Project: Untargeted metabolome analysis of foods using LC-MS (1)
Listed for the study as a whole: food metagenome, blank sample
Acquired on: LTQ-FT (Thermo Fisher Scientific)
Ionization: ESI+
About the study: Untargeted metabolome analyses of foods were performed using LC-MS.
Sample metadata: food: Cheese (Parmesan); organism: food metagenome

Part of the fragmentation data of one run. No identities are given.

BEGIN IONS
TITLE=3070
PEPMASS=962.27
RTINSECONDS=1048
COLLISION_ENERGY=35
719.581 36
762.251 34
847.094 28
878.651 21
879.363 29
888.053 100
896.290 12
903.941 47
904.890 17
925.858 12
930.703 28
END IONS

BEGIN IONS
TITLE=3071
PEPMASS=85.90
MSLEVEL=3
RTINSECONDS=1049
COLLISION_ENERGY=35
69.142 100
END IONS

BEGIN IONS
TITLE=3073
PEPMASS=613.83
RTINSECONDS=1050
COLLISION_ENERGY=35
439.744 29
460.244 14
468.506 24
495.319 54
510.240 25
514.149 54
526.288 18
534.074 23
538.021 17
544.098 100
556.077 12
567.320 26
END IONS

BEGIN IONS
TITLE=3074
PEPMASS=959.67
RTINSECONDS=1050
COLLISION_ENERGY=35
813.991 100
843.532 45
885.397 17
886.285 98
901.730 16
912.827 44
END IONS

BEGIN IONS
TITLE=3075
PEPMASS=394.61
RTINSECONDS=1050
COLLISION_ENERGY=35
169.038 24
227.205 24
229.913 34
247.178 16
253.274 13
262.908 43
276.130 25
277.273 39
277.917 18
285.192 8
295.065 56
304.236 18
306.263 46
323.022 46
356.353 45
377.141 100
383.346 15
END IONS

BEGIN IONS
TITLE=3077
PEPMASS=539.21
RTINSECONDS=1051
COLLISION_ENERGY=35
282.905 7
318.192 60
329.163 5
377.006 4
389.911 12
392.412 7
411.144 5
421.008 21
481.716 11
493.110 6
521.118 100
END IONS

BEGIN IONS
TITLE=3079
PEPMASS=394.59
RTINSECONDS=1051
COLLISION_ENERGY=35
275.172 31
276.067 62
280.114 18
293.904 32
302.985 100
320.306 25
331.168 20
359.112 98
375.946 33
377.034 59
END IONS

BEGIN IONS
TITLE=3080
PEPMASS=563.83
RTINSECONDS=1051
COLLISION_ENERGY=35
268.185 6
306.935 10
361.420 5
376.276 9
402.203 18
408.363 6
415.307 4
419.670 11
433.073 7
436.005 15
444.872 33
446.213 11
446.953 9
451.157 5
453.699 17
461.026 13
462.007 11
473.155 6
473.852 5
475.460 10
505.066 12
517.060 11
518.332 5
526.896 9
545.187 100
546.192 11
END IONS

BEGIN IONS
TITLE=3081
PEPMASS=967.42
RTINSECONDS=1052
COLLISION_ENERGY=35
851.246 100
935.385 17
949.312 72
END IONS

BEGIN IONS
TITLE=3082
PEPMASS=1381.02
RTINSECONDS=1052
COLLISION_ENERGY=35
518.330 100
END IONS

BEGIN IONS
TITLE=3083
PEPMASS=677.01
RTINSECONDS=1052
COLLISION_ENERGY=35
530.017 16
561.285 6
597.133 10
631.288 6
659.950 100
END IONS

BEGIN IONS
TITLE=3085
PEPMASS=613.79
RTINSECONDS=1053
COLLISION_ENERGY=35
375.193 39
409.488 23
447.003 9
462.959 18
481.954 26
494.958 17
496.321 35
497.227 29
498.048 100
509.924 14
525.180 27
534.191 12
537.911 39
545.334 75
546.074 27
567.208 41
568.757 76
570.207 16
576.884 44
592.925 39
596.273 8
598.969 12
END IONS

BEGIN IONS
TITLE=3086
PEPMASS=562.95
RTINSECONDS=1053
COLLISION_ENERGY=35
325.291 7
340.204 24
341.275 33
342.130 5
345.226 6
414.121 5
431.032 13
432.123 8
441.957 16
443.003 11
444.138 12
445.129 6
458.398 9
460.712 25
461.459 9
482.884 9
490.352 9
504.263 5
516.511 4
526.059 15
527.127 7
544.315 100
545.400 47
END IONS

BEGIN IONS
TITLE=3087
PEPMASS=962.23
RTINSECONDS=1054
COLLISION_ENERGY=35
549.678 11
719.546 100
932.351 15
END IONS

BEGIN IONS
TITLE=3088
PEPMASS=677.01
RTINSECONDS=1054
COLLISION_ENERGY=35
375.875 59
451.254 28
454.185 55
485.296 38
486.219 54
490.080 37
505.273 13
507.144 55
509.070 88
525.857 36
528.099 11
529.957 23
531.171 53
536.392 44
537.017 100
551.070 21
558.383 13
578.533 23
586.528 25
590.818 17
593.033 64
617.353 16
619.037 64
630.674 30
631.361 27
657.116 42
END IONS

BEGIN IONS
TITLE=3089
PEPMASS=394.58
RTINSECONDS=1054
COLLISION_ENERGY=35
147.182 25
151.071 100
190.045 97
282.141 52
304.195 76
336.098 55
377.297 54
END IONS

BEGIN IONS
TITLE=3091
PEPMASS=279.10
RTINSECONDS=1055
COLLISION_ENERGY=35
132.973 14
149.965 100
233.148 9
262.167 22
END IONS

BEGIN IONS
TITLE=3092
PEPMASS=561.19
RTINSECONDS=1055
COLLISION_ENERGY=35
224.274 6
340.233 50
399.237 4
444.127 4
460.335 49
471.221 16
489.335 27
530.473 10
543.369 100
544.282 7
END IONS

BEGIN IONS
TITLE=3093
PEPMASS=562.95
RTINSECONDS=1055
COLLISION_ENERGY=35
225.940 12
244.282 19
307.176 6
321.310 9
340.238 6
341.171 59
353.305 7
411.293 10
416.133 7
419.134 29
427.468 12
430.969 15
444.244 9
445.521 5
447.276 27
458.528 6
460.033 9
461.255 32
462.209 22
471.157 9
472.758 38
490.335 85
491.380 22
498.937 48
503.283 22
505.183 15
515.109 7
516.147 15
517.307 13
518.958 35
525.246 24
527.241 15
544.212 100
545.289 44
END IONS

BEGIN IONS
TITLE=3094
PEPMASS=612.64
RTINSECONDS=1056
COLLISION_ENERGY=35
381.118 82
523.407 47
554.071 98
563.220 88
565.784 79
573.995 80
576.010 100
588.048 62
594.671 81
604.139 83
END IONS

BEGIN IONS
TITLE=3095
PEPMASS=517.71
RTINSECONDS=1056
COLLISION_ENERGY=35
368.094 46
370.974 11
372.022 83
376.174 100
377.138 42
379.111 58
383.071 18
386.093 50
387.404 29
391.087 7
399.200 67
400.028 25
401.095 37
405.110 79
412.672 51
417.506 42
418.410 11
427.388 25
444.289 10
445.153 27
449.168 52
450.178 28
453.683 20
459.037 85
460.388 11
471.229 71
472.458 24
473.152 21
474.727 43
480.173 28
480.993 50
481.999 54
499.068 82
500.593 52
END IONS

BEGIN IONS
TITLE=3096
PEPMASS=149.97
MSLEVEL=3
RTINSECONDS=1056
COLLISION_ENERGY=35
103.954 26
132.914 100
END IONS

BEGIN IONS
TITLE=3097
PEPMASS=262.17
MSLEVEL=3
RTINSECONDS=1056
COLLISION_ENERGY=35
104.112 85
121.009 15
129.921 44
216.030 100
217.197 22
233.985 94
END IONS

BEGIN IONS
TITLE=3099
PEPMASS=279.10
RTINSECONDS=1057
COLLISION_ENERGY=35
116.021 7
132.977 15
136.005 6
149.923 100
233.162 20
262.011 12
END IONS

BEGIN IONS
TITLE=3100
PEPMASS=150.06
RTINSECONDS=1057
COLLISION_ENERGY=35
103.981 32
132.891 100
END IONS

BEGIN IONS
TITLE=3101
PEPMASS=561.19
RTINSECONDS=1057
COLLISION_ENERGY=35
340.229 99
460.436 57
465.949 11
489.164 18
501.607 24
522.697 5
543.221 100
END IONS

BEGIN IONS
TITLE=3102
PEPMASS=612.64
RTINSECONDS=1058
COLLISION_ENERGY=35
371.130 26
378.095 29
444.333 20
496.135 26
497.187 11
515.079 12
549.037 25
553.092 31
554.358 12
555.285 21
567.670 24
574.943 21
575.795 100
577.009 16
589.145 23
594.198 14
595.184 8
END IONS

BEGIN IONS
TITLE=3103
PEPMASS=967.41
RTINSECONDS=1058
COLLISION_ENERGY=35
820.801 100
851.259 49
END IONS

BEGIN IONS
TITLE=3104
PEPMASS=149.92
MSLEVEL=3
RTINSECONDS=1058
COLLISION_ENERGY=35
103.964 25
132.965 100
END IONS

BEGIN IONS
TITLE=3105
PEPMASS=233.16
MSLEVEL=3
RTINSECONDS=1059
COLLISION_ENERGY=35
132.863 10
204.451 27
205.098 100
215.152 31
END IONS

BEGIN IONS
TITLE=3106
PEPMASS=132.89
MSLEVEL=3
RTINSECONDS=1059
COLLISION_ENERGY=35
60.874 7
74.925 12
84.814 33
86.929 96
88.956 6
104.883 100
114.937 8
END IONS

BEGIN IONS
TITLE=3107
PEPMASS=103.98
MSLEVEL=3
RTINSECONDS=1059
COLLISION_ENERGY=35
55.855 100
END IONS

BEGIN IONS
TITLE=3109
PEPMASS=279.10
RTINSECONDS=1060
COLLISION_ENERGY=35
104.022 4
116.095 4
132.866 12
150.053 100
216.113 7
233.048 12
261.015 4
262.080 20
END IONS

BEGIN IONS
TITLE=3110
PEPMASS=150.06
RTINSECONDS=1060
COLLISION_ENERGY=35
103.884 28
132.918 100
END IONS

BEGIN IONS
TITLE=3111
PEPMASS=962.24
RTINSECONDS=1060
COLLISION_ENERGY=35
601.761 21
904.261 100
925.249 67
END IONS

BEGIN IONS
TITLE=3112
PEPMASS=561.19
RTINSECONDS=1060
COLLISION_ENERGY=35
340.204 100
415.216 7
460.190 36
489.395 21
495.866 5
501.101 5
524.499 9
543.335 53
544.359 10
END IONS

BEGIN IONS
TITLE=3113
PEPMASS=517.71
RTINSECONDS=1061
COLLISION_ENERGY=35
249.186 11
370.288 16
371.118 17
377.230 100
386.131 23
399.234 43
471.461 17
481.374 67
END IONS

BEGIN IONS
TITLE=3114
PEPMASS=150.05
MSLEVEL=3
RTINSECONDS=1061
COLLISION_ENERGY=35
103.986 37
132.999 100
END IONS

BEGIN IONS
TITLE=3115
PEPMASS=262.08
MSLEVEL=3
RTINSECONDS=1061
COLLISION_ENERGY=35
130.221 16
197.240 19
216.110 19
234.131 100
END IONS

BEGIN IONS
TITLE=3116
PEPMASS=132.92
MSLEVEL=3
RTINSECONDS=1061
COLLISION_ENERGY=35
60.861 19
74.817 9
84.855 36
86.935 100
104.863 97
115.019 14
END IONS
